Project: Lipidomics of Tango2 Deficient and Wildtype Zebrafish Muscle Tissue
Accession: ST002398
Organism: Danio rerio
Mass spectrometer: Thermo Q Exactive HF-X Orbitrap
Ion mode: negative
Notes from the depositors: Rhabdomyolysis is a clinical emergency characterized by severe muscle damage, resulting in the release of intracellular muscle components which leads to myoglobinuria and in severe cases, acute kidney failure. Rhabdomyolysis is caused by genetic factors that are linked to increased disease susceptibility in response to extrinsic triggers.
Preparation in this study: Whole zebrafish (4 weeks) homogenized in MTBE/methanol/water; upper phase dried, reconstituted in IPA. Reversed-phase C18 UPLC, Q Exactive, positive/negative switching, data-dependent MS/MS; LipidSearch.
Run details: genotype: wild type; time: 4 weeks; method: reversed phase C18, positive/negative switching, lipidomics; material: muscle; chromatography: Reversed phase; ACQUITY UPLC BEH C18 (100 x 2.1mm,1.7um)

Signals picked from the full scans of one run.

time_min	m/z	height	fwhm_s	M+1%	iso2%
12.88	842.667	2.4e6	8	59	-
12.88	877.677	2.1e6	7	46	24
12.88	833.800	9.7e5	8	61	-
12.88	707.640	9.6e5	12	-	-
12.88	919.679	7.3e5	8	46	-
12.88	816.650	7.1e5	7	-	-
12.88	793.659	6.6e5	5	59	-
12.88	892.662	4.2e5	9	-	-
12.88	862.547	3.8e5	13	-	-
12.88	696.610	3.7e5	12	-	-
12.88	451.002	2.2e5	9	-	-
12.88	323.012	2.0e5	19	-	-
12.90	694.638	2.4e6	7	43	-
12.90	908.699	2.0e6	11	59	46
12.90	648.632	1.7e6	8	48	-
12.90	897.709	8.9e5	5	-	-
12.90	837.690	7.3e5	5	-	-
12.90	919.732	5.7e5	12	-	-
12.90	1004.771	5.2e5	9	-	-
12.90	935.721	4.8e5	12	-	-
12.90	745.746	3.8e5	28	-	-
12.90	866.713	3.8e5	11	73	-
12.90	301.689	3.6e5	8	-	-
12.90	861.622	2.6e5	13	-	-
12.90	702.517	2.3e5	9	-	-
12.90	235.926	2.1e5	9	-	-
12.90	390.871	1.8e5	13	-	-
12.92	704.621	1.6e6	7	40	-
12.92	899.727	9.1e5	12	61	-
12.92	658.616	9.1e5	5	-	-
12.92	839.704	7.4e5	12	-	-
12.92	885.668	6.8e5	7	-	-
12.92	898.741	5.6e5	11	-	-
12.92	1461.890	4.7e5	20	91	-
12.92	536.551	4.1e5	17	-	-
12.92	873.830	2.8e5	19	-	-
12.92	768.556	2.6e5	17	-	-
12.92	808.514	2.5e5	11	-	-
12.92	954.720	2.3e5	11	-	-
12.92	283.000	2.0e5	23	-	-
12.92	397.227	1.9e5	18	-	-
12.94	861.710	2.9e6	7	-	-
12.94	864.674	2.2e6	8	54	43
12.94	831.819	9.2e5	8	44	-
12.94	494.107	4.2e5	59	-	-
12.94	1489.920	3.8e5	30	-	-
12.94	460.155	2.3e5	28	-	-
12.94	800.549	2.0e5	15	-	-
12.97	668.622	2.8e6	7	41	13
12.97	622.616	2.0e6	7	58	-
12.97	660.632	1.3e6	12	46	-
12.97	829.805	1.3e6	8	54	-
12.97	658.592	4.6e5	5	-	-
12.97	652.627	4.0e5	11	-	-
12.97	266.151	3.0e5	13	-	-
12.97	878.499	2.1e5	23	-	-
12.97	408.992	1.8e5	10	-	-
12.97	254.987	1.6e5	5	-	-
12.99	706.638	2.0e6	12	-	-
12.99	696.652	1.5e6	8	48	-
12.99	863.546	1.2e6	28	-	-
12.99	712.649	1.1e6	11	53	-
12.99	702.619	6.2e5	13	-	-
12.99	1028.774	5.4e5	5	-	-
12.99	722.669	4.5e5	8	-	-
12.99	1189.769	3.0e5	15	-	-
12.99	320.997	2.8e5	50	-	-
13.01	859.654	1.2e6	8	-	-
13.01	817.652	1.0e6	5	-	-
13.01	863.678	5.4e5	9	-	-
13.01	1009.750	3.8e5	11	-	-
13.01	218.980	2.6e5	94	-	-
13.01	581.527	2.5e5	16	-	-
13.01	762.601	2.0e5	9	-	-
13.04	812.701	1.9e6	5	-	-
13.04	858.706	1.3e6	7	-	-
13.04	848.679	1.1e6	5	43	-
13.04	759.483	9.4e5	7	58	90
13.04	301.673	4.7e5	19	-	-
13.04	697.615	4.5e5	12	-	-
13.04	378.375	3.8e5	5	-	-
13.04	449.023	2.4e5	12	-	-
13.04	823.075	2.1e5	15	-	-
13.06	932.690	1.6e6	7	-	-
13.06	784.625	1.6e6	8	45	-
13.06	670.593	1.5e6	7	54	30
13.06	960.717	1.3e6	7	-	-
13.06	959.711	1.2e6	7	-	-
13.06	814.640	5.8e5	10	75	-
13.08	789.773	2.5e6	7	63	21
13.08	664.627	9.3e5	8	43	-
13.08	986.762	6.9e5	7	-	-
13.08	1010.708	5.2e5	7	-	-
13.08	887.848	4.5e5	27	57	-
13.08	373.010	2.4e5	27	-	-
13.08	250.994	2.2e5	26	-	-
13.10	842.712	1.6e6	7	66	-
13.10	824.701	1.2e6	12	69	-
13.10	870.708	1.1e6	11	65	-
13.10	864.543	4.2e5	23	-	-
13.10	843.820	3.8e5	19	-	-
13.10	875.725	3.3e5	8	-	-
13.10	878.080	3.1e5	22	-	-
13.10	204.989	2.0e5	10	-	-
13.13	968.734	1.9e6	9	72	25
13.13	830.667	1.9e6	7	63	19
13.13	984.691	1.3e6	7	50	-
13.13	1146.814	7.6e5	7	81	-
13.13	1103.638	7.5e5	5	-	-
13.13	716.636	3.6e5	9	-	-
13.13	367.358	2.7e5	5	-	-
13.13	533.800	2.0e5	23	-	-
13.15	680.658	2.1e6	8	49	-
13.15	922.714	1.2e6	5	48	-
13.15	726.665	9.8e5	5	-	-
13.15	1000.773	8.6e5	7	65	-
13.15	932.743	6.9e5	7	61	-
13.15	1030.682	6.6e5	7	98	-
13.15	796.084	3.8e5	19	-	-
13.15	906.190	3.5e5	54	-	-
13.15	331.000	2.5e5	12	-	-
13.15	203.799	2.1e5	11	-	-
13.15	356.998	2.0e5	32	-	-
13.15	298.993	1.7e5	16	-	-
13.17	853.720	2.5e6	7	-	-
13.17	926.732	1.3e6	7	57	-
13.17	862.633	8.8e5	18	-	-
13.17	1464.907	5.4e5	28	-	-
13.17	994.750	4.2e5	8	-	-
13.17	903.711	4.0e5	9	-	-
13.17	919.168	3.3e5	11	-	-
13.17	612.040	2.2e5	24	-	-
13.17	232.932	2.0e5	13	-	-
13.19	954.758	1.3e6	5	-	-
13.19	1491.937	9.8e5	23	-	-
13.19	803.790	8.4e5	7	75	-
13.19	980.774	7.2e5	8	69	-
13.19	1006.788	4.0e5	15	-	-
13.19	540.038	2.6e5	20	-	-
13.19	228.989	2.5e5	63	-	-
13.19	511.038	2.2e5	8	-	-
13.19	303.006	1.7e5	31	-	-
13.21	854.667	1.8e6	7	53	-
13.21	773.778	1.4e6	8	70	-
13.21	1415.905	6.2e5	24	89	-
13.21	254.987	2.4e5	9	-	-
13.21	248.973	2.1e5	28	-	-
13.21	380.997	1.6e5	17	-	-
13.21	401.021	1.6e5	12	-	-
13.24	900.715	3.0e6	7	53	20
13.24	1012.779	1.4e6	9	71	-
13.24	904.712	1.2e6	7	56	20
13.24	892.692	1.2e6	12	66	-
13.24	710.624	8.5e5	7	-	-
13.24	1463.904	7.4e5	23	-	-
13.24	859.851	6.9e5	7	67	-
13.24	636.633	6.5e5	7	-	-
13.24	736.684	5.8e5	5	-	-
13.24	683.641	4.8e5	8	-	-
13.24	861.056	3.1e5	15	-	-
13.24	772.588	2.0e5	15	-	-
13.26	862.609	1.2e6	9	38	-
13.26	877.697	1.0e6	11	58	-
13.26	880.682	3.5e5	12	-	-
13.26	1007.789	3.2e5	12	-	-
13.26	344.997	3.1e5	23	-	-
13.26	774.539	2.6e5	20	-	-
13.26	1542.956	2.6e5	12	-	-
13.26	537.794	2.5e5	44	-	-
13.26	533.799	2.3e5	5	-	-
13.26	324.991	2.2e5	26	-	-
13.26	1490.924	2.1e5	16	-	-
13.26	401.004	1.7e5	11	-	-
13.26	465.787	1.6e5	9	-	-
13.28	864.732	2.3e6	7	56	-
13.28	910.738	2.1e6	7	53	-
13.28	1492.939	8.5e5	38	-	-
13.28	863.502	7.0e5	9	-	-
13.28	896.717	4.7e5	11	-	-
13.28	730.621	3.6e5	75	-	-
13.28	434.026	3.3e5	9	-	-
13.28	1429.921	3.1e5	21	109	-
13.28	794.554	3.0e5	16	-	-
13.28	373.010	2.5e5	54	-	-
13.28	358.994	2.1e5	11	-	-
13.28	381.015	2.0e5	22	-	-
13.28	300.991	1.8e5	20	-	-
13.28	242.987	1.7e5	15	-	-
13.30	773.498	2.3e6	5	48	64
13.30	956.734	1.1e6	8	53	-
13.30	711.629	8.0e5	9	-	-
13.30	392.391	7.8e5	5	-	-
13.30	492.110	5.6e5	8	-	-
13.30	743.551	4.3e5	9	-	-
13.30	894.744	4.2e5	7	-	-
13.30	581.528	2.1e5	9	-	-
13.33	678.644	4.5e5	7	-	-
13.33	915.879	2.9e5	9	-	-
13.33	1541.953	2.8e5	20	-	-
13.33	417.033	1.8e5	11	-	-
